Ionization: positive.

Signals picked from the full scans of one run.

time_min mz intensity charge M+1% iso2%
17.62 607.611 3.5e1 - - -
17.62 536.532 3.3e1 - - -
17.62 659.613 3.2e1 - - -
17.62 530.856 3.0e1 - - -
17.62 671.633 2.5e1 - - -
17.62 1006.767 1.2e1 - - -
17.62 749.740 1.0e1 - - -
17.63 591.567 3.4e1 - - -
17.63 629.564 3.0e1 - - -
17.63 802.813 2.7e1 - - -
17.63 537.919 2.1e1 - - -
17.63 742.705 2.0e1 - - -
17.64 658.617 4.6e1 - - -
17.64 696.678 3.7e1 - - -
17.64 666.809 3.5e1 - - -
17.64 938.794 2.7e1 - - -
17.64 401.945 2.7e1 - - -
17.64 520.482 2.4e1 - - -
17.64 737.713 1.9e1 - - -
17.64 727.686 1.7e1 - - -
17.64 528.555 1.4e1 - - -
17.64 490.443 1.0e1 - - -
17.65 664.668 5.6e1 - - -
17.65 906.836 1.8e1 - - -
17.66 538.533 4.3e1 - - -
17.66 838.849 3.5e1 - - -
17.66 695.645 2.1e1 - - -
17.66 566.906 5.4e1 - - -
17.66 596.619 5.2e1 - - -
17.66 498.913 5.2e1 - - -
17.66 633.617 4.5e1 - - -
17.66 702.867 4.4e1 - - -
17.66 643.588 4.1e1 - - -
17.66 687.646 3.0e1 - - -
17.66 557.490 2.3e1 - - -
17.66 906.847 1.7e1 - - -
17.66 778.744 1.4e1 - - -
17.66 543.458 1.4e1 - - -
17.67 498.920 5.3e1 - - -
17.67 552.562 5.1e1 - - -
17.67 634.887 3.8e1 - - -
17.67 615.578 3.4e1 - - -
17.67 770.856 3.2e1 - - -
17.67 714.674 2.9e1 - - -
17.67 670.635 2.8e1 - - -
17.67 693.713 2.0e1 - - -
17.67 523.511 1.9e1 - - -
17.67 784.744 1.2e1 - - -
17.67 787.756 9.7e0 - - -
17.68 568.580 4.8e1 - - -
17.68 617.579 4.5e1 - - -
17.68 672.634 3.7e1 - - -
17.68 273.176 3.3e1 - - -
17.68 545.489 1.8e1 - - -
17.68 731.742 1.4e1 - - -
17.69 658.632 4.6e1 - - -
17.70 631.598 4.4e1 - - -
17.70 688.671 4.3e1 - - -
17.70 588.555 4.1e1 - - -
17.70 565.555 4.1e1 - - -
17.70 615.561 3.9e1 - - -
17.70 720.712 3.9e1 - - -
17.70 567.566 3.6e1 - - -
17.70 506.474 2.0e1 - - -
17.70 517.457 1.9e1 - - -
17.71 678.682 5.8e1 - - -
17.71 634.895 3.3e1 - - -
17.71 705.850 1.4e1 - - -
17.72 660.648 5.2e1 - - -
17.72 548.518 4.1e1 - - -
17.72 758.737 2.6e1 - - -
17.72 229.149 1.4e1 - - -
17.72 621.618 5.9e1 - - -
17.72 554.566 4.7e1 - - -
17.72 550.543 4.7e1 - - -
17.72 630.597 4.7e1 - - -
17.72 661.644 4.4e1 - - -
17.72 614.556 4.0e1 - - -
17.72 559.506 2.4e1 - - -
17.72 483.481 1.0e1 - - -
17.73 672.650 4.4e1 - - -
17.73 595.607 4.1e1 - - -
17.73 643.605 3.4e1 - - -
17.73 570.504 2.8e1 - - -
17.73 746.728 2.3e1 - - -
17.73 748.736 2.1e1 - - -
17.74 566.575 5.8e1 - - -
17.74 658.619 5.4e1 - - -
17.74 676.674 5.3e1 - - -
17.74 561.518 3.8e1 - - -
17.74 684.652 3.6e1 - - -
17.74 744.725 3.0e1 - - -
17.74 686.671 2.9e1 - - -
17.74 698.655 2.7e1 - - -
17.74 443.358 1.3e1 - - -
17.74 250.183 1.1e1 - - -
17.75 605.586 4.8e1 - - -
17.75 682.666 4.3e1 - - -
17.75 538.544 4.2e1 - - -
17.75 600.554 3.4e1 - - -
17.75 535.508 3.1e1 - - -
17.75 525.520 2.5e1 - - -
17.75 571.502 1.9e1 - - -
17.75 673.896 1.8e1 - - -
17.75 489.426 1.2e1 - - -
17.76 624.644 5.9e1 - - -
17.76 634.634 5.9e1 - - -
17.76 692.701 5.3e1 - - -
17.76 548.523 4.1e1 - - -
17.76 577.549 3.8e1 - - -
17.76 599.529 3.5e1 - - -
17.76 566.891 3.2e1 - - -
17.77 660.641 5.9e1 - - -
17.77 552.551 5.8e1 - - -
17.77 603.573 4.6e1 - - -
17.77 579.576 4.3e1 - - -
17.77 702.691 4.0e1 - - -
17.77 577.562 3.6e1 - - -
17.77 657.614 3.1e1 - - -
17.77 726.701 2.0e1 - - -
17.77 102.091 1.3e1 - - -
17.77 574.543 4.1e1 - - -
17.77 629.584 3.8e1 - - -
17.77 553.557 3.5e1 - - -
17.77 534.518 3.4e1 - - -
17.77 643.588 3.4e1 - - -
17.77 671.627 3.3e1 - - -
17.77 465.432 1.0e1 - - -
17.78 618.601 5.9e1 - - -
17.78 593.582 5.6e1 - - -
17.78 656.621 3.1e1 - - -
17.78 413.278 2.1e1 - - -
17.79 591.557 4.4e1 - - -
17.79 145.993 2.5e1 - - -
17.80 665.666 3.6e1 - - -
17.83 375.801 5.1e1 - - -
17.83 467.286 3.2e1 - - -
17.83 403.822 1.9e1 - - -
17.84 183.977 4.2e1 - - -
17.84 240.902 2.9e1 - - -
17.85 159.974 4.2e1 - - -
17.85 126.971 3.1e1 - - -
17.85 124.966 3.0e1 - - -
17.85 520.730 3.0e1 - - -
17.85 434.721 2.1e1 - - -
17.86 165.988 4.9e1 - - -
17.86 127.972 1.8e1 - - -
17.87 214.901 2.2e1 - - -
17.87 429.747 2.1e1 - - -
17.88 341.821 4.7e1 - - -
17.88 253.916 2.9e1 - - -
17.88 423.797 1.1e1 - - -
17.88 133.937 3.6e1 - - -
17.88 145.938 3.6e1 - - -
17.88 354.841 2.6e1 - - -
17.88 444.748 1.8e1 - - -
17.88 432.741 1.5e1 - - -
17.88 139.472 1.3e1 - - -
17.89 113.022 1.3e1 - - -
17.91 137.989 2.8e1 - - -
17.91 321.902 1.4e1 - - -
17.92 110.525 3.9e1 - - -
17.92 156.978 3.2e1 - - -
17.92 163.996 2.2e1 - - -
17.93 112.964 5.0e1 - - -
17.93 103.511 9.1e0 - - -
17.94 262.863 3.2e1 - - -
17.94 100.511 2.2e1 - - -
17.94 277.872 1.3e1 - - -
17.94 521.718 1.1e1 - - -
17.94 144.992 2.7e1 - - -
17.94 153.003 2.0e1 - - -
17.95 304.905 4.2e1 - - -
17.95 183.989 3.2e1 - - -
17.95 144.987 3.2e1 - - -
17.95 199.995 2.0e1 - - -
17.95 125.473 1.2e1 - - -
17.96 146.978 2.2e1 - - -
17.97 169.986 4.8e1 - - -
17.97 109.025 2.2e1 - - -
17.97 131.978 1.7e1 - - -
17.97 243.901 1.2e1 - - -
17.98 148.477 1.4e1 - - -
17.98 122.973 1.1e1 - - -
17.99 301.893 2.1e1 - - -
17.99 185.993 5.0e1 - - -
17.99 151.961 2.0e1 - - -
17.99 136.468 1.9e1 - - -
17.99 167.991 1.1e1 - - -
17.99 103.962 1.1e1 - - -
17.99 235.880 8.2e0 - - -
17.99 102.512 8.1e0 - - -
18.00 163.993 1.0e1 - - -
18.01 172.001 4.8e1 - - -
18.01 217.867 1.5e1 - - -
18.01 176.979 1.0e1 - - -
18.02 597.670 2.2e1 - - -
18.02 404.814 1.2e1 - - -
18.03 275.893 4.9e1 - - -
18.03 244.879 2.3e1 - - -
